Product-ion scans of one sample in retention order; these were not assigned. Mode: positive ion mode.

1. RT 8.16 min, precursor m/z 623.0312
     Mass         I
 287.9344         6
 289.9309        11
 290.9129         5
 309.9407         4
 331.9441        13
 351.9510         9
 353.9424         6
 393.9644        21
 413.9696        18
 415.9682        14
 455.9811        23
 457.9786         6
 475.9908        22
 477.9846        43
 540.0038       100
 541.0057         9
 558.0153        29
 623.0323        93

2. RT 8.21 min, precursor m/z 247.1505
     Mass         I
  83.0263         6
 107.0313         5
 124.0594       100
 125.0620         7
 148.0621        22
 165.0899        10

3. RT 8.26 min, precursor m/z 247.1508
     Mass         I
  83.0268         5
 107.0305         7
 124.0589       100
 125.0610         6
 148.0614        26
 165.0903        11

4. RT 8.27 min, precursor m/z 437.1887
     Mass         I
 209.0571         5
 435.2197         5
 437.1894       100

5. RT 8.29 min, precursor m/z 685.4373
     Mass         I
 685.4371       100

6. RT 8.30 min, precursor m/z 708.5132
     Mass         I
 226.9312         6
 439.1982        17
 440.2078         3
 495.2627        94
 496.2682        22
 497.2632         4
 551.3254       100
 552.3286        33
 553.3337         9
 607.3917        76
 608.3958        43
 609.3915         9
 663.4521        49
 664.4527        25
 665.4673         8
 666.4604         4

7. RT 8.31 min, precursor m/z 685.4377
     Mass         I
 685.4374       100

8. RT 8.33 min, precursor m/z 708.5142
     Mass         I
 216.9030         3
 437.1956         4
 439.2003        13
 440.2025         6
 495.2632       100
 496.2666        29
 497.2738         4
 551.3265        93
 552.3292        39
 553.3264         5
 607.3898        88
 608.3939        47
 609.3970        12
 663.4519        57
 664.4595        36
 665.4540         4

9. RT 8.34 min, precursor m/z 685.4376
     Mass         I
 685.4377       100

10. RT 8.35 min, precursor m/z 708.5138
     Mass         I
 439.1985        20
 495.2632        90
 496.2668        22
 497.2653         7
 551.3286       100
 552.3331        36
 553.3408         7
 607.3901        89
 608.3942        50
 609.3990         5
 663.4561        63
 664.4569        34
 665.4530         9

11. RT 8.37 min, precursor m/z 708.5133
     Mass         I
 439.1979        19
 495.2634        98
 496.2671        29
 497.2682         5
 551.3256       100
 552.3335        34
 553.3425         9
 607.3904        82
 608.3953        41
 609.3931        10
 663.4551        61
 664.4576        43
 665.4582         5

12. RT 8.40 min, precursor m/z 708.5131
     Mass         I
 439.1974        19
 440.2049         4
 495.2626        89
 496.2685        26
 497.2695         8
 551.3260       100
 552.3273        33
 553.3312        11
 607.3926        84
 608.3923        38
 609.3999        11
 663.4554        53
 664.4586        36
 665.4598         9

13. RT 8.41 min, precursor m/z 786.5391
     Mass         I
 105.0395        36
 106.0419         3
 122.0687        33
 123.0650         9
 124.0594       100
 125.0617         9
 439.1992         7
 495.2675        36
 496.2666         8
 497.2642         4
 551.3269        48
 552.3280        17
 553.3337         5
 607.3909        45
 608.3948        25
 663.4502        41
 664.4576        24
 665.4579         6

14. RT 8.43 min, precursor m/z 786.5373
     Mass         I
 105.0393        25
 122.0685        31
 123.0655         5
 124.0591       100
 125.0610         9
 439.1971         6
 495.2622        35
 496.2681        11
 551.3264        42
 552.3292        19
 553.3346         5
 607.3888        43
 608.3953        14
 609.3943         5
 663.4529        26
 664.4557        23
 665.4597         7

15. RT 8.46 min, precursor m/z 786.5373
     Mass         I
 105.0395        32
 122.0692        29
 123.0692         7
 124.0595       100
 125.0607         9
 158.9378         4
 439.2010         8
 495.2635        24
 496.2646        12
 551.3276        59
 552.3283        14
 553.3303         6
 607.3925        61
 608.3962        32
 609.3861         8
 663.4529        33
 664.4597        16
 665.4626         3

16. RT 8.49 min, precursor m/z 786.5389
     Mass         I
 105.0383        32
 122.0680        38
 123.0626         6
 124.0595       100
 125.0635         8
 271.0968         4
 439.1982         6
 495.2616        48
 496.2701        13
 497.2786         6
 551.3257        45
 552.3318        21
 553.3290         4
 607.3901        53
 608.3903        16
 609.3919         6
 663.4561        30
 664.4644        21

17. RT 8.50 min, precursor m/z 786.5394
     Mass         I
 105.0401        40
 122.0675        44
 124.0586       100
 125.0617        13
 439.2001         4
 495.2620        49
 496.2640        13
 551.3276        52
 552.3338        17
 553.3333         3
 607.3880        36
 608.3941        16
 609.3956         5
 663.4525        26
 664.4668        12

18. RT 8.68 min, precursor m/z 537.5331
     Mass         I
  90.9450         5
 158.9408         4
 256.2476         6
 281.2827        17
 282.2658       100
 283.2700        22
 284.2808         4
 299.2921        13
 311.2801         4

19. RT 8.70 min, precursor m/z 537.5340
     Mass         I
  90.9443         6
 158.9380         5
 226.9345         6
 256.2491         7
 281.2818        14
 282.2662       100
 283.2707        29
 284.2702         5
 299.2933        18
 311.2820         5

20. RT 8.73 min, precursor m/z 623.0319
     Mass         I
 269.9220         8
 289.9301        10
 291.9246         9
 331.9444        11
 351.9517        10
 373.9557         7
 393.9644        23
 413.9703        15
 415.9608        11
 455.9814        25
 457.9786         8
 475.9894        27
 477.9861        43
 540.0042       100
 541.0090        10
 558.0145        35
 559.0140         8
 623.0319        91

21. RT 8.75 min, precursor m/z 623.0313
     Mass         I
 226.9327         7
 245.9220         6
 287.9363         6
 331.9429         7
 351.9512        10
 353.9462         7
 373.9550         6
 393.9643        18
 413.9694        15
 415.9686        18
 455.9869        26
 457.9835         6
 475.9890        16
 477.9828        42
 540.0060       100
 541.0078         5
 558.0173        32
 623.0323        99

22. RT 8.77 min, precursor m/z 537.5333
     Mass         I
  90.9443         6
 132.9586         3
 158.9403         9
 226.9327         4
 256.2491        11
 281.2815         6
 282.2668       100
 283.2690        17
 284.2823         6
 299.2945         7
 311.2789         5
 535.3317         3

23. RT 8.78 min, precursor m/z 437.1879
     Mass         I
  90.9441        14
 184.8720         6
 303.1075         5
 435.2320         9
 437.1891       100

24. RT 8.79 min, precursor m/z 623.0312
     Mass         I
  90.9433        10
 158.9398         6
 289.9284         7
 311.2816         7
 311.9385         6
 331.9434         8
 351.9521        12
 393.9639        17
 413.9677        10
 415.9645        15
 455.9838        12
 457.9793         8
 475.9898        20
 477.9861        34
 540.0036       100
 541.0081         7
 558.0179        25
 623.0321        86

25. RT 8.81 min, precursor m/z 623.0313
     Mass         I
 267.9274         8
 289.9347         7
 331.9434        11
 351.9489         8
 373.9572         6
 393.9659        30
 413.9711        19
 415.9658        19
 455.9839        14
 457.9787         9
 475.9846        21
 477.9846        49
 540.0045        96
 541.0087         7
 542.0157         7
 558.0127        29
 559.0244         6
 623.0309       100

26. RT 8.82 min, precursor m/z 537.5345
     Mass         I
  90.9452         5
 158.9406        12
 226.9333         4
 256.2479        11
 281.2824        16
 282.2655       100
 283.2684        28
 284.2786        10
 299.2929        18
 300.2964         4
 311.2864         9

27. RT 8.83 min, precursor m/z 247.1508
     Mass         I
 107.0294         9
 124.0588       100
 125.0616         4
 148.0612        22
 165.0899        12

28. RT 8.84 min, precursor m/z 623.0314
     Mass         I
 158.9392         9
 248.9642         5
 289.9311         6
 290.9113         5
 291.9265         6
 331.9415        13
 351.9488         8
 393.9624        22
 413.9702        12
 415.9650        11
 455.9840        22
 475.9905        19
 477.9838        36
 478.9712         7
 540.0029       100
 541.0085         9
 558.0137        37
 623.0327        75

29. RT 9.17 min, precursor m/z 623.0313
     Mass         I
 289.9293         6
 291.9267         6
 329.9492         5
 331.9448        13
 351.9521        10
 353.9486         5
 373.9557         5
 393.9636        23
 413.9699        16
 415.9688         9
 455.9847        14
 457.9763         7
 475.9889        18
 477.9828        39
 540.0027       100
 541.0049         9
 558.0135        34
 623.0312        73

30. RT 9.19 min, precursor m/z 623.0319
     Mass         I
 125.9641         5
 269.9242         7
 289.9288         5
 290.9132         6
 331.9444        11
 351.9503         9
 352.9382         5
 393.9607        18
 413.9695        15
 415.9652        10
 455.9818        16
 457.9776         6
 475.9868        20
 477.9853        35
 540.0034       100
 541.0040         9
 558.0170        27
 623.0327        77

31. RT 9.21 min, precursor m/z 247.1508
     Mass         I
  83.0263         4
 107.0307        10
 124.0590       100
 125.0630         6
 148.0618        26
 165.0897         9

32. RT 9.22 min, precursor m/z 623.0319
     Mass         I
 125.9637         6
 200.9319         7
 289.9290         8
 290.9147         6
 331.9440        12
 351.9528        10
 353.9461         6
 393.9653        24
 413.9720        17
 415.9691        14
 455.9820        18
 457.9790         6
 475.9891        24
 477.9843        37
 540.0044       100
 541.0049        10
 558.0154        34
 623.0302        84

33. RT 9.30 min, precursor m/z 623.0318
     Mass         I
 287.9339         5
 289.9299         7
 290.9157         5
 331.9424         9
 351.9514        10
 393.9634        23
 395.9579         5
 413.9695        15
 415.9675        15
 455.9828        17
 457.9789         6
 475.9890        22
 477.9834        36
 478.9848         5
 540.0029       100
 541.0040         8
 558.0144        35
 623.0317        80

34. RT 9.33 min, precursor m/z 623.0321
     Mass         I
 269.9232         5
 289.9293         7
 290.9152         4
 331.9432        13
 351.9510         7
 373.9559         5
 393.9634        24
 413.9717        14
 415.9646        13
 455.9806        18
 457.9790         5
 475.9887        22
 477.9865        38
 478.9835         5
 540.0034       100
 541.0102         8
 558.0145        33
 623.0322        91

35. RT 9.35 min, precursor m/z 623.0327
     Mass         I
 269.9243         6
 289.9292         7
 291.9262         6
 329.9497         5
 331.9436        12
 349.9543         5
 351.9511         9
 393.9633        21
 413.9698        13
 415.9649        16
 455.9816        16
 457.9776         7
 475.9901        22
 477.9849        41
 540.0031       100
 541.0080        10
 558.0146        35
 623.0317        79

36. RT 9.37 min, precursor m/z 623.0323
     Mass         I
 269.9214         5
 289.9312         6
 290.9155         5
 291.9264         5
 331.9433        14
 351.9490         7
 393.9627        24
 395.9601         5
 413.9692        17
 415.9653        14
 455.9828        21
 457.9777         6
 475.9909        22
 477.9845        34
 540.0035       100
 541.0059        11
 558.0153        33
 623.0309        81

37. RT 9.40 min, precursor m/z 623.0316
     Mass         I
 125.9645         5
 289.9305         8
 290.9149         5
 329.9452         5
 331.9440        12
 333.9396         5
 351.9508         9
 393.9637        23
 413.9716        14
 415.9657        15
 455.9826        21
 457.9809         8
 475.9905        25
 477.9848        36
 540.0037       100
 541.0081         8
 558.0150        26
 623.0325        83

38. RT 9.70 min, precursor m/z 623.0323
     Mass         I
 125.9632         5
 269.9227         5
 289.9309         8
 290.9126         5
 331.9429        13
 351.9513        10
 373.9566         5
 393.9639        22
 413.9707        15
 415.9665        16
 455.9826        20
 457.9785         6
 475.9901        25
 477.9849        42
 540.0039       100
 541.0048         8
 558.0143        35
 623.0315        84

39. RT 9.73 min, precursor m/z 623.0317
     Mass         I
 269.9225         6
 287.9347         5
 289.9301         8
 290.9140         5
 331.9435        13
 351.9514        10
 353.9474         5
 393.9634        27
 413.9697        14
 415.9661        14
 455.9825        21
 457.9801         6
 475.9887        24
 477.9852        39
 540.0040       100
 541.0084        10
 558.0151        35
 623.0315        87

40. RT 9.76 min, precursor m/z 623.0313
     Mass         I
 269.9219         6
 289.9304         8
 290.9141         6
 291.9269         5
 331.9435        15
 351.9521         9
 353.9472         6
 393.9633        25
 413.9703        14
 415.9657        14
 455.9831        19
 457.9792         6
 475.9896        25
 477.9850        37
 540.0038       100
 541.0054         9
 558.0142        31
 623.0312        88

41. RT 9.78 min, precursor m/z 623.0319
     Mass         I
 269.9220         4
 289.9301         8
 291.9252         5
 331.9431        14
 351.9515         9
 353.9455         5
 393.9626        23
 395.9590         6
 413.9704        15
 415.9650        14
 455.9824        22
 457.9774         7
 475.9900        23
 477.9857        42
 540.0037       100
 541.0069         8
 558.0146        35
 623.0313        83

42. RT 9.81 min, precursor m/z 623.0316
     Mass         I
 289.9308         7
 329.9480         4
 331.9439        14
 333.9388         4
 351.9515         9
 373.9575         5
 393.9627        25
 395.9582         5
 413.9705        16
 415.9663        13
 455.9832        21
 457.9799         7
 475.9901        23
 477.9857        40
 540.0038       100
 541.0064         9
 558.0147        33
 623.0313        89

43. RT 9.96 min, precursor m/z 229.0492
     Mass         I
  98.9703        10
 104.9814        20
 106.9777        14
 116.9840        31
 122.9951        51
 124.9909        91
 130.9752        21
 134.9970       100
 136.9921        46
 137.0117        11
 143.0037        12
 146.9977        12
 149.0141        14
 153.0080        12
 155.0042        25
 161.0150        24
 173.0175        16
 209.0398        26

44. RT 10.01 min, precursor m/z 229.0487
     Mass         I
  98.9714        25
 104.9820        27
 106.9780        25
 116.9843        56
 118.9789        19
 122.9956        77
 124.9915        86
 125.0434        19
 130.9751        19
 132.9816        21
 134.9971       100
 136.9927        49
 149.0147        17
 155.0053        38
 161.0154        32
 173.0177        30
 181.0780        14
 209.0404        50

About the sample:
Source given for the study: Skin microbe isolates
Acquired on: impact HD
Extract: SPE HLB, 100% MeOH elution
Medium: TSB
Material: culture extract of skin isolate
Setting: human skin isolate
Dataset: Human Skin Microbiome Isolates
Tags: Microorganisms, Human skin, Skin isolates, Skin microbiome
